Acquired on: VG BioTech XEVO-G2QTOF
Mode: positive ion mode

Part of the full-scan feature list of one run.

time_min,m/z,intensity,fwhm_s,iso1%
3.92,588.261,1.1e3,3,34
3.92,177.054,1.1e3,3,-
3.92,682.220,5.0e2,2,35
3.92,627.170,4.6e2,1,-
3.92,649.154,6.6e2,1,-
3.92,207.065,4.4e2,1,-
3.93,611.161,1.3e3,3,-
3.93,163.037,5.8e2,1,-
3.93,303.052,5.8e2,3,-
3.93,766.311,8.5e2,1,-
3.93,606.282,7.4e2,1,-
3.93,652.220,1.1e3,1,-
3.93,225.151,7.2e2,1,-
3.93,1296.430,4.6e2,0,-
3.93,1035.425,4.4e2,1,-
3.93,1182.466,9.1e2,3,-
3.93,588.252,7.9e2,1,-
3.93,625.285,1.2e3,3,-
3.93,465.103,6.0e2,1,-
3.93,606.260,5.5e2,1,-
3.93,360.105,4.5e2,2,-
3.93,622.263,4.6e2,3,-
3.93,476.181,4.4e2,1,-
3.94,163.038,6.4e2,4,-
3.94,652.231,7.9e2,1,-
3.94,514.145,5.4e2,1,-
3.94,604.256,5.1e2,1,-
3.94,435.169,4.2e2,1,-
3.94,483.197,7.2e2,1,-
3.94,676.203,4.7e2,1,-
3.94,664.266,4.6e2,1,-
3.94,972.389,4.7e2,1,-
3.95,315.141,1.3e3,2,-
3.95,606.272,8.9e2,3,-
3.95,586.168,5.0e2,1,-
3.95,1182.454,4.6e2,1,-
3.95,769.304,4.2e2,1,-
3.95,130.967,6.5e2,1,-
3.95,163.131,5.7e2,1,-
3.95,484.208,5.2e2,2,-
3.95,549.259,4.3e2,2,-
3.96,766.308,7.8e2,1,-
3.96,149.132,5.6e2,2,-
3.96,588.258,4.8e2,1,-
3.96,622.267,9.0e2,1,25
3.96,483.195,6.6e2,0,-
3.96,578.314,5.5e2,2,-
3.96,370.243,7.8e2,2,-
3.96,163.133,7.7e2,2,-
3.96,223.134,6.1e2,3,-
3.96,477.187,5.0e2,2,-
3.96,652.242,4.7e2,1,-
3.96,511.193,4.3e2,3,-
3.96,836.284,5.2e2,1,-
3.96,372.216,4.3e2,1,-
3.97,477.197,5.8e2,1,-
3.97,476.187,1.2e3,1,-
3.97,632.201,5.5e2,1,-
3.97,483.210,5.2e2,1,-
3.97,777.259,1.0e3,1,-
3.97,633.214,6.4e2,2,-
3.97,666.218,6.3e2,3,-
3.98,768.321,8.3e2,1,-
3.98,433.113,9.2e2,2,24
3.98,225.148,7.6e2,4,-
3.99,330.136,6.5e2,1,-
3.99,579.208,4.5e2,2,-
3.99,836.273,6.4e2,2,-
3.99,811.254,4.4e2,1,-
3.99,343.078,4.4e2,0,-
3.99,633.218,8.7e2,2,-
3.99,506.200,7.3e2,3,-
3.99,207.062,5.2e2,1,-
4.00,207.066,7.1e2,4,-
4.00,544.157,9.9e2,1,40
4.00,544.151,8.7e2,2,-
4.00,348.199,7.2e2,3,-
4.00,636.250,7.4e2,2,45
4.00,582.172,4.5e2,1,-
4.00,588.266,4.3e2,3,-
4.00,680.201,1.3e3,2,45
4.00,163.039,7.8e2,3,-
4.01,372.210,6.4e2,2,-
4.01,664.218,7.0e2,0,-
4.01,506.208,5.5e2,1,-
4.01,210.157,1.0e3,3,-
4.01,837.272,4.5e2,1,-
4.01,636.262,4.4e2,1,-
4.01,544.167,6.8e2,3,-
4.01,454.119,4.3e2,1,-
4.02,249.112,9.8e2,2,-
4.02,151.108,4.9e2,2,-
4.02,454.114,4.8e2,1,-
4.02,343.076,4.3e2,1,-
4.02,252.090,9.7e2,1,-
4.02,579.205,5.3e2,2,-
4.02,636.243,5.5e2,1,-
4.02,834.253,4.8e2,2,-
4.02,688.262,4.9e2,1,-
4.03,781.278,4.7e2,0,-
